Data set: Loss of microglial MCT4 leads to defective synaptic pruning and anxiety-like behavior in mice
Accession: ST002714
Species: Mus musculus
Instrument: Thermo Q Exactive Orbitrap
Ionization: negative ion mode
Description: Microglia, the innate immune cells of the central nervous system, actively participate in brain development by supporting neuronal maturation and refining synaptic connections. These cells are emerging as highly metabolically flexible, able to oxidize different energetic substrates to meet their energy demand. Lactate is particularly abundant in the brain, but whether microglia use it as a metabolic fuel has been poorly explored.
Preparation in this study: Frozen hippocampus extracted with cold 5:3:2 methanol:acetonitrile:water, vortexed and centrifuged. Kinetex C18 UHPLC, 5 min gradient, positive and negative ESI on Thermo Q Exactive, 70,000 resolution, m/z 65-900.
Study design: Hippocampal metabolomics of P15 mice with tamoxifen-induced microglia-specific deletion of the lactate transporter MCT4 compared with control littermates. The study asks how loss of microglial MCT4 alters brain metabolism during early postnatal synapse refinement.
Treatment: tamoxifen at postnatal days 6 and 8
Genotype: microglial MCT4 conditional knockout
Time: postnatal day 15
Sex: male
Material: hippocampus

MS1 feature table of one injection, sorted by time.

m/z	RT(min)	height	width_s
155.106	1.73	8.6e3	8
273.134	1.73	8.5e3	5
255.123	1.73	6.6e3	3
173.117	1.74	4.4e4	4
244.997	1.74	1.8e4	2
225.113	1.74	9.7e3	7
237.062	1.74	7.6e3	5
227.041	1.75	9.1e4	3
241.573	1.75	7.0e4	2
213.025	1.75	5.6e4	3
167.019	1.75	4.8e4	3
247.072	1.75	3.8e4	2
100.990	1.75	1.1e4	3
229.037	1.75	5.8e3	2
249.077	1.76	9.5e4	2
82.039	1.76	7.4e4	22
185.117	1.76	7.4e4	4
129.054	1.76	6.0e4	32
315.181	1.76	4.4e4	2
159.083	1.76	2.2e4	3
128.003	1.76	1.5e4	11
185.081	1.76	1.4e4	6
127.075	1.76	1.4e4	13
197.117	1.76	9.8e3	4
158.126	1.76	9.3e3	12
161.045	1.76	8.6e3	4
228.040	1.76	8.1e3	3
247.137	1.76	8.1e3	2
169.122	1.76	6.1e3	4
241.144	1.76	7.0e4	2
269.139	1.76	6.0e4	2
157.068	1.76	5.7e4	4
114.935	1.76	5.5e4	5
114.933	1.76	5.1e4	14
143.070	1.76	4.1e4	49
235.100	1.76	2.5e4	4
185.154	1.76	1.5e4	16
285.134	1.76	1.4e4	3
305.032	1.76	1.3e4	4
227.122	1.76	1.2e4	4
261.025	1.76	1.0e4	8
199.133	1.77	4.4e4	2
161.063	1.77	3.0e4	4
321.080	1.77	2.4e4	5
369.228	1.77	1.7e4	3
221.085	1.77	1.4e4	3
193.089	1.77	1.3e4	3
237.116	1.77	1.1e4	5
253.111	1.77	1.1e4	3
281.033	1.77	7.8e3	3
159.047	1.77	7.0e3	2
245.103	1.77	6.3e3	7
240.160	1.78	7.6e4	3
241.057	1.78	5.2e4	3
249.153	1.78	3.4e4	1
171.138	1.78	3.3e4	32
93.000	1.78	3.1e4	6
339.002	1.78	2.8e4	4
223.045	1.78	2.3e4	7
177.094	1.78	1.8e4	3
209.110	1.78	1.7e4	8
261.059	1.78	1.6e4	3
131.070	1.78	1.3e4	15
137.023	1.78	1.1e4	11
225.007	1.78	1.0e4	3
243.018	1.78	8.6e3	2
187.133	1.78	6.3e4	2
307.065	1.78	5.7e4	4
175.079	1.78	4.8e4	4
163.078	1.78	2.8e4	4
215.092	1.78	1.3e4	18
261.153	1.78	9.7e3	3
279.127	1.78	9.5e3	3
155.081	1.78	9.1e3	2
243.160	1.79	6.3e4	2
118.925	1.79	5.4e4	9
447.133	1.79	4.3e4	1
377.076	1.79	4.2e4	5
378.021	1.79	2.4e4	5
213.149	1.79	2.2e4	3
209.085	1.79	2.1e4	5
118.931	1.79	1.6e4	11
425.129	1.79	1.4e4	4
380.050	1.79	1.2e4	3
102.955	1.79	1.2e4	15
113.987	1.79	1.1e4	10
353.070	1.79	9.1e3	4
142.050	1.79	7.2e3	21
109.028	1.79	6.2e3	3
345.049	1.80	9.3e4	9
363.060	1.80	8.5e4	4
357.155	1.80	7.9e4	2
223.100	1.80	4.8e4	5
222.065	1.80	4.5e4	6
276.053	1.80	3.8e4	6
367.031	1.80	3.4e4	4
503.108	1.80	3.3e4	3
353.031	1.80	2.5e4	4
302.098	1.80	2.3e4	4
242.073	1.80	2.3e4	7
379.018	1.80	2.0e4	4
99.044	1.80	1.7e4	13
243.071	1.80	1.7e4	7
381.047	1.80	1.4e4	3
118.040	1.80	1.3e4	4
279.048	1.80	1.2e4	6
155.070	1.80	1.1e4	8
241.163	1.80	1.1e4	2
255.160	1.80	1.0e4	3
227.201	1.80	1.0e4	7
167.070	1.80	9.0e3	6
165.055	1.80	8.1e3	3
139.075	1.80	7.8e3	7
134.951	1.80	7.2e3	5
244.982	1.80	7.2e3	2
436.988	1.80	1.9e4	2
199.169	1.80	1.1e4	32
76.968	1.81	7.2e4	6
267.072	1.81	7.1e4	7
146.023	1.81	5.1e4	5
297.065	1.81	3.9e4	6
307.052	1.81	3.9e4	4
191.983	1.81	2.4e4	4
201.149	1.81	2.2e4	3
125.899	1.81	2.0e4	2
253.144	1.81	1.8e4	2
134.955	1.81	1.8e4	6
71.271	1.81	1.4e4	6
243.078	1.81	1.3e4	5
113.059	1.81	1.2e4	17
238.102	1.81	1.2e4	9
205.106	1.81	1.1e4	11
269.175	1.81	1.0e4	4
391.017	1.81	9.3e3	2
123.044	1.81	9.2e3	9
125.059	1.81	8.9e3	10
246.886	1.81	8.8e3	26
122.023	1.81	8.4e3	15
423.027	1.81	7.4e3	4
287.087	1.82	8.7e4	6
342.997	1.82	8.7e4	4
301.103	1.82	7.1e4	6
383.051	1.82	7.1e4	4
369.035	1.82	6.1e4	5
323.030	1.82	6.0e4	5
152.967	1.82	5.2e4	6
397.066	1.82	4.6e4	4
332.945	1.82	4.6e4	3
192.964	1.82	4.2e4	5
242.078	1.82	4.0e4	7
281.088	1.82	3.9e4	6
337.045	1.82	3.7e4	3
130.963	1.82	3.7e4	4
270.975	1.82	3.3e4	6
350.917	1.82	3.3e4	4
360.976	1.82	3.1e4	3
144.922	1.82	3.0e4	14
178.942	1.82	2.9e4	4
337.900	1.82	2.7e4	4
485.974	1.82	2.6e4	2
164.926	1.82	2.6e4	5
119.961	1.82	2.5e4	4
471.958	1.82	2.4e4	3
321.068	1.82	2.1e4	3
161.936	1.82	2.1e4	4
304.913	1.82	2.0e4	3
275.929	1.82	1.8e4	15
289.945	1.82	1.8e4	4
409.988	1.82	1.8e4	4
408.990	1.82	1.7e4	5
393.962	1.82	1.7e4	3
484.976	1.82	1.7e4	2
346.050	1.82	1.7e4	9
303.961	1.82	1.6e4	4
602.346	1.82	1.5e4	3
470.960	1.82	1.5e4	2
227.164	1.82	1.4e4	4
338.659	1.82	1.3e4	2
352.913	1.82	1.3e4	4
211.127	1.82	1.3e4	14
588.330	1.82	1.3e4	3
419.977	1.82	1.2e4	4
517.071	1.82	1.1e4	4
499.990	1.82	1.1e4	2
74.775	1.82	1.1e4	5
437.022	1.82	1.1e4	5
429.002	1.82	1.0e4	4
331.971	1.82	1.0e4	4
219.175	1.82	9.9e3	15
361.062	1.82	9.7e3	7
290.935	1.82	9.2e3	5
273.075	1.82	9.2e3	10
298.011	1.82	9.0e3	2
513.008	1.82	8.9e3	2
257.102	1.82	8.2e3	14
192.958	1.82	7.8e3	7
149.936	1.82	8.1e4	4
193.926	1.82	7.4e4	4
357.013	1.82	6.7e4	4
176.969	1.82	6.7e4	5
192.928	1.82	4.7e4	5
346.960	1.82	4.0e4	3
365.931	1.82	3.9e4	4
271.940	1.82	3.7e4	5
351.915	1.82	3.5e4	4
318.929	1.82	3.5e4	4
89.924	1.82	3.4e4	6
364.933	1.82	3.2e4	4
379.947	1.82	2.9e4	3
135.044	1.82	2.5e4	5
518.069	1.82	1.9e4	4
339.063	1.82	1.8e4	3
240.968	1.82	1.8e4	4
242.985	1.82	1.6e4	31
90.922	1.82	1.4e4	4
504.945	1.82	1.1e4	2
392.965	1.82	1.1e4	4
338.897	1.82	1.0e4	3
375.042	1.82	9.3e3	6
148.938	1.82	9.3e3	6
423.006	1.82	9.1e3	5
164.949	1.82	8.4e3	5
132.943	1.82	7.3e3	4
210.931	1.82	7.3e3	3
283.137	1.83	2.6e4	2
174.055	1.83	2.3e4	2
104.927	1.83	1.0e4	4
366.928	1.83	1.0e4	3
410.986	1.83	9.7e3	5
314.860	1.83	9.6e3	4
270.942	1.83	7.3e3	5
336.902	1.84	2.7e4	4
378.949	1.84	2.4e4	3
147.920	1.84	1.7e4	4
327.878	1.84	1.4e4	3
342.891	1.84	1.1e4	5
498.992	1.84	1.1e4	3
211.928	1.84	8.6e3	7
233.866	1.84	7.5e3	6
253.093	1.84	6.1e4	10
208.939	1.84	5.9e4	5
162.933	1.84	5.7e4	4
208.104	1.84	5.1e4	11
313.114	1.84	4.9e4	9
310.028	1.84	4.8e4	4
146.922	1.84	4.8e4	4
452.278	1.84	4.6e4	4
119.033	1.84	3.9e4	10
178.965	1.84	3.3e4	4
100.932	1.84	3.2e4	4
162.099	1.84	2.8e4	11
162.953	1.84	2.6e4	4
102.932	1.84	2.6e4	4
224.953	1.84	2.5e4	3
204.991	1.84	2.1e4	5
178.948	1.84	2.1e4	17
238.097	1.84	2.1e4	7
288.947	1.84	2.1e4	4
147.945	1.84	1.9e4	10
194.923	1.84	1.8e4	4
148.918	1.84	1.8e4	4
302.963	1.84	1.7e4	4
182.988	1.84	1.6e4	3
524.278	1.84	1.5e4	13
274.932	1.84	1.4e4	4
540.330	1.84	1.3e4	9
117.946	1.84	1.3e4	2
241.038	1.84	1.3e4	2
155.070	1.84	1.3e4	5
190.967	1.84	1.3e4	5
489.931	1.84	1.3e4	2
328.876	1.84	1.2e4	4
170.027	1.84	1.2e4	3
313.862	1.84	1.2e4	3
490.929	1.84	1.2e4	2
107.925	1.84	1.1e4	4
424.003	1.84	1.1e4	5
229.929	1.84	9.7e3	4
317.037	1.84	9.3e3	3
241.180	1.84	8.9e3	2
295.889	1.84	7.6e3	4
317.976	1.84	7.5e3	4
580.361	1.84	6.9e3	6
199.918	1.84	6.8e3	3
135.944	1.85	8.3e4	8
225.061	1.85	5.8e4	2
90.932	1.85	5.7e4	8
309.153	1.85	3.0e4	2
137.939	1.85	2.8e4	9
151.951	1.85	2.4e4	5
92.927	1.85	2.3e4	5
163.095	1.85	2.2e4	10
211.046	1.85	2.0e4	2
582.377	1.85	1.9e4	10
554.345	1.85	1.4e4	8
126.904	1.85	1.3e4	10
91.920	1.85	1.2e4	5
132.055	1.85	1.2e4	4
322.886	1.85	1.1e4	4
201.076	1.85	1.1e4	9
149.943	1.85	8.6e3	6
619.288	1.86	9.2e4	1
568.267	1.86	8.8e4	2
141.091	1.86	1.5e4	4
79.955	1.86	1.4e4	1
251.112	1.86	1.3e4	13
347.046	1.86	1.1e4	8
74.989	1.86	9.3e3	6
144.044	1.86	8.9e4	3
544.267	1.86	1.5e4	2
132.866	1.86	1.3e4	10
261.914	1.86	1.0e4	5
199.097	1.86	7.9e3	6
223.028	1.86	7.8e3	2
257.175	1.87	1.1e4	3
323.168	1.88	1.9e4	2
583.380	1.88	7.0e3	7
279.163	1.89	5.9e4	2
478.293	1.89	2.8e4	4
283.191	1.89	2.3e4	6
183.010	1.89	2.0e4	4
192.855	1.89	6.8e3	3
552.330	1.89	6.3e3	2
480.309	1.89	5.8e3	9
538.314	1.89	5.5e3	2
103.955	1.89	5.1e3	4
111.018	1.89	5.0e3	5
295.085	1.90	7.1e4	13
597.304	1.90	7.0e4	2
138.018	1.90	6.8e4	3
199.133	1.90	3.6e4	2
151.039	1.90	3.3e4	2
522.283	1.90	2.0e4	2
568.361	1.90	1.8e4	7
127.896	1.90	1.6e4	7
360.066	1.90	1.5e4	9
337.184	1.90	1.2e4	2
165.836	1.90	1.1e4	4
371.083	1.90	1.1e4	13
291.160	1.90	1.0e4	2
219.087	1.90	9.8e3	10
707.675	1.90	9.0e3	2
227.201	1.90	7.6e3	9
315.145	1.90	6.0e3	8
353.199	1.90	9.4e4	2
125.899	1.90	3.9e4	6
329.288	1.90	3.1e4	8
268.192	1.90	1.3e4	4
393.171	1.90	1.1e4	3
155.106	1.90	1.1e4	7
624.314	1.90	9.6e3	3
134.864	1.90	6.9e3	8
298.122	1.90	6.2e3	4
99.007	1.90	5.1e3	9
100.039	1.90	4.1e3	3
150.001	1.91	7.5e4	2
221.153	1.91	3.2e4	2
135.970	1.91	2.6e4	16
221.138	1.91	1.2e4	7
190.858	1.91	7.5e3	5
125.059	1.91	6.1e3	5
241.108	1.91	5.9e3	8
273.134	1.91	5.5e3	8
345.155	1.91	5.5e3	9
241.217	1.91	5.1e3	26
259.119	1.91	5.0e3	4
708.347	1.92	2.7e4	4
349.204	1.92	7.4e3	3
307.194	1.93	7.3e4	2
403.196	1.93	6.1e3	4
337.205	1.94	6.8e4	2
215.165	1.94	2.7e4	3
152.034	1.94	2.2e4	3
524.299	1.94	2.2e4	3
436.283	1.94	1.8e4	4
267.109	1.94	1.6e4	12
239.165	1.94	1.6e4	2
353.216	1.94	9.8e3	2
389.237	1.94	3.6e3	9
321.210	1.95	4.9e4	2
381.231	1.95	4.3e4	2
417.211	1.95	1.9e4	2
776.544	1.95	1.5e4	11
664.346	1.95	1.1e4	4
747.565	1.95	1.0e4	9
435.278	1.95	6.4e3	12
524.147	1.95	5.1e3	4
833.516	1.95	4.3e3	9
916.470	1.95	6.2e4	2
776.581	1.95	6.8e3	7
375.166	1.95	5.9e3	7
256.236	1.95	5.5e3	7
209.118	1.95	3.0e3	5
429.180	1.96	7.2e4	11
357.122	1.96	6.7e4	9
282.207	1.96	6.6e4	5
746.513	1.96	5.5e4	15
371.138	1.96	3.8e4	12
446.170	1.96	3.6e4	9
443.195	1.96	3.4e4	12
